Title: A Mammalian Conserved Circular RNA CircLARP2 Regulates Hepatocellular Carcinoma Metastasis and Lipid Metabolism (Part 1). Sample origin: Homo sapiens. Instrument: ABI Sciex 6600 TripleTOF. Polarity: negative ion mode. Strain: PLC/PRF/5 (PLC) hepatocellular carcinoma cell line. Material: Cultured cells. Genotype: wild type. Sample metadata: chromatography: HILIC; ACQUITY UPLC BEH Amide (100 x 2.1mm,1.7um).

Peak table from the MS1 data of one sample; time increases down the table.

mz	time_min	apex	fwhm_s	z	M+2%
218.120	5.92	1.7e3	6	-	-
131.047	5.92	1.3e3	4	-	-
347.173	5.92	1.2e3	5	-	-
443.227	5.92	1.1e3	4	-	-
215.115	5.93	4.5e3	5	-	-
1047.067	5.93	4.0e3	4	-	-
1046.554	5.93	1.8e3	4	-	-
404.103	5.93	1.2e3	6	-	-
342.113	5.93	1.2e3	5	-	-
203.105	5.93	1.0e3	8	-	-
215.113	5.95	5.0e3	6	-	-
76.970	5.95	3.5e3	21	-	-
242.078	5.95	2.2e3	5	-	-
220.082	5.95	2.0e3	9	-	-
281.078	5.95	1.5e3	4	-	-
356.153	5.95	1.4e3	4	-	-
94.980	5.95	1.1e3	19	-	-
177.040	5.96	2.8e3	14	-	-
336.092	5.96	1.8e3	11	1	-
246.108	5.96	1.3e3	4	-	-
142.022	5.96	1.2e3	6	-	-
221.065	5.96	1.1e3	5	-	-
418.110	5.97	2.7e3	9	-	-
787.397	5.97	2.1e3	6	1	-
309.075	5.97	1.3e3	6	-	-
102.056	5.98	6.4e3	5	1	-
445.127	5.98	2.8e3	7	-	-
131.034	5.98	1.8e3	4	-	-
228.065	5.98	1.4e3	5	-	-
420.109	5.98	1.2e3	6	-	-
171.078	6.00	3.8e3	5	1	-
445.131	6.00	3.0e3	9	1	-
316.152	6.00	1.0e3	5	-	-
333.060	6.02	7.7e3	5	-	-
327.165	6.02	3.8e3	4	1	-
473.236	6.02	1.1e3	6	1	-
571.284	6.02	1.1e3	4	-	-
281.109	6.03	2.7e3	5	-	-
194.048	6.03	2.1e3	12	-	-
547.180	6.03	1.8e3	12	-	-
227.068	6.03	1.7e3	5	-	-
465.169	6.03	1.6e3	6	-	-
347.119	6.03	1.1e3	5	-	-
601.293	6.05	6.0e3	5	1	-
249.013	6.05	2.9e3	8	-	-
428.177	6.05	2.5e3	5	-	-
331.043	6.05	2.4e3	12	-	-
465.162	6.05	1.8e3	4	-	-
536.210	6.05	1.7e3	3	1	-
142.020	6.05	1.1e3	18	-	-
305.077	6.06	7.4e3	7	1	-
286.102	6.06	4.5e3	7	1	-
193.034	6.06	2.7e3	17	-	-
189.088	6.06	1.4e3	8	-	-
680.314	6.06	1.0e3	6	-	-
351.067	6.07	4.6e3	6	1	-
127.051	6.07	2.6e3	8	-	-
230.037	6.07	2.0e3	8	-	-
544.272	6.07	1.8e3	5	-	-
121.029	6.07	1.6e3	8	-	-
265.080	6.07	1.4e3	8	-	-
335.087	6.07	1.2e3	8	-	-
332.088	6.08	5.8e3	5	-	-
362.099	6.08	2.8e3	4	-	-
191.066	6.08	1.8e3	5	-	-
167.043	6.08	1.7e3	8	-	-
313.113	6.08	1.5e3	5	-	-
373.207	6.08	1.2e3	6	-	-
468.211	6.08	1.2e3	7	-	-
363.105	6.08	1.1e3	7	-	-
381.076	6.08	1.0e3	6	-	-
343.124	6.10	2.0e3	8	-	-
292.064	6.10	1.1e3	5	-	-
197.059	6.10	1.0e3	6	-	-
175.072	6.11	7.1e3	6	1	-
302.096	6.11	2.6e3	5	-	-
189.013	6.11	1.9e3	6	-	-
246.077	6.11	1.2e3	5	-	-
519.187	6.11	1.2e3	5	-	-
418.181	6.12	8.0e3	5	1	-
983.515	6.12	2.3e3	5	1	-
171.138	6.12	1.2e3	34	-	-
260.048	6.12	1.0e3	5	-	-
446.146	6.13	5.9e3	5	-	-
203.102	6.13	3.7e3	6	1	-
248.971	6.13	1.2e3	28	-	-
333.059	6.15	7.7e3	4	-	-
299.068	6.15	6.5e3	4	-	-
446.152	6.15	5.1e3	5	-	-
228.063	6.15	3.2e3	6	-	-
352.065	6.15	2.1e3	4	-	-
404.103	6.15	2.0e3	4	-	-
726.380	6.15	1.5e3	4	-	-
218.079	6.15	1.4e3	4	-	-
341.108	6.15	1.3e3	4	-	-
627.309	6.15	1.3e3	3	-	-
215.139	6.15	1.2e3	5	-	-
128.034	6.16	9.5e3	5	-	-
447.208	6.16	9.1e3	4	1	-
548.184	6.16	4.3e3	3	-	-
487.178	6.16	3.9e3	5	1	-
116.071	6.16	2.0e3	5	-	-
608.188	6.16	1.9e3	4	-	-
359.123	6.16	1.9e3	8	-	-
414.164	6.16	1.9e3	5	-	-
255.109	6.16	1.6e3	10	-	-
526.774	6.16	1.6e3	5	2	-
379.085	6.16	1.4e3	5	-	-
479.118	6.17	2.4e3	4	1	-
228.065	6.17	2.1e3	7	-	-
188.105	6.17	2.0e3	7	-	-
497.186	6.17	1.9e3	3	-	-
470.264	6.17	1.6e3	7	-	-
267.069	6.17	1.2e3	8	-	-
454.191	6.17	1.1e3	4	-	-
269.087	6.19	1.6e3	7	-	-
384.147	6.19	1.1e3	5	-	-
260.092	6.20	1.3e3	4	-	-
322.077	6.20	1.1e3	3	-	-
272.085	6.21	6.7e3	6	1	-
258.069	6.21	6.1e3	8	-	-
201.088	6.21	4.9e3	5	-	-
305.079	6.21	4.5e3	7	-	-
386.238	6.21	2.3e3	6	-	-
292.069	6.21	2.3e3	5	-	-
275.084	6.21	2.0e3	6	-	-
315.130	6.21	1.9e3	7	-	-
571.126	6.22	8.0e3	5	1	-
410.097	6.22	7.8e3	7	-	-
421.138	6.22	6.9e3	6	-	-
573.218	6.22	6.4e3	5	1	-
388.146	6.22	5.8e3	5	-	-
504.140	6.22	5.4e3	4	-	-
226.047	6.22	5.1e3	5	-	-
442.125	6.22	4.8e3	4	-	-
185.021	6.22	4.1e3	5	-	-
331.126	6.22	4.0e3	4	-	-
376.153	6.22	3.3e3	5	-	-
450.086	6.22	3.1e3	6	-	-
526.124	6.22	2.9e3	5	-	-
830.322	6.22	2.8e3	3	1	-
213.016	6.22	2.7e3	4	-	-
319.088	6.22	2.5e3	8	-	-
402.164	6.22	2.3e3	5	-	-
707.198	6.22	2.3e3	5	1	-
62.964	6.22	2.3e3	4	-	-
315.126	6.22	2.0e3	5	-	-
528.124	6.22	2.0e3	4	-	-
454.126	6.22	1.9e3	5	-	-
381.103	6.22	1.4e3	8	-	-
585.146	6.22	1.2e3	4	-	-
130.049	6.22	1.0e3	11	-	-
571.134	6.23	7.3e3	8	1	-
101.025	6.23	7.2e3	5	-	-
145.014	6.23	6.3e3	5	-	-
99.045	6.23	4.9e3	4	-	-
131.045	6.23	4.5e3	12	-	-
318.094	6.23	4.4e3	7	-	-
314.133	6.23	3.9e3	5	-	-
319.093	6.23	3.8e3	7	-	-
168.044	6.23	3.0e3	5	-	-
444.211	6.23	2.8e3	5	-	-
145.098	6.23	2.7e3	11	-	-
313.151	6.23	2.7e3	6	-	-
429.105	6.23	2.5e3	5	-	-
157.124	6.23	2.5e3	38	-	-
241.326	6.23	2.2e3	4	-	-
359.128	6.23	2.0e3	5	-	-
405.166	6.23	2.0e3	6	-	-
369.102	6.23	1.9e3	5	-	-
112.039	6.23	1.8e3	9	-	-
500.186	6.23	1.3e3	3	-	-
964.300	6.23	1.2e3	4	1	-
230.017	6.23	1.2e3	4	-	-
355.234	6.23	1.2e3	7	-	-
379.016	6.23	1.2e3	6	-	-
513.200	6.23	1.1e3	4	-	-
373.178	6.23	1.0e3	5	-	-
187.109	6.24	6.1e3	6	-	-
328.152	6.24	3.4e3	5	-	-
241.092	6.24	1.8e3	5	-	-
253.009	6.24	1.5e3	8	-	-
217.001	6.26	3.0e3	9	-	-
220.083	6.26	1.3e3	10	-	-
281.086	6.27	3.6e3	10	-	-
295.102	6.27	2.2e3	6	-	-
311.085	6.27	1.7e3	5	-	-
566.292	6.27	1.7e3	5	1	-
411.159	6.27	1.6e3	3	1	-
384.184	6.28	4.1e3	5	-	-
170.045	6.28	1.8e3	9	-	-
364.160	6.28	1.5e3	3	-	-
419.131	6.28	1.1e3	6	-	-
385.195	6.28	1.0e3	5	-	-
169.062	6.29	8.9e3	10	-	-
213.051	6.29	6.3e3	10	-	-
139.051	6.29	4.7e3	10	-	-
229.027	6.29	3.1e3	8	-	-
203.049	6.29	2.6e3	11	-	-
249.035	6.29	2.1e3	5	-	-
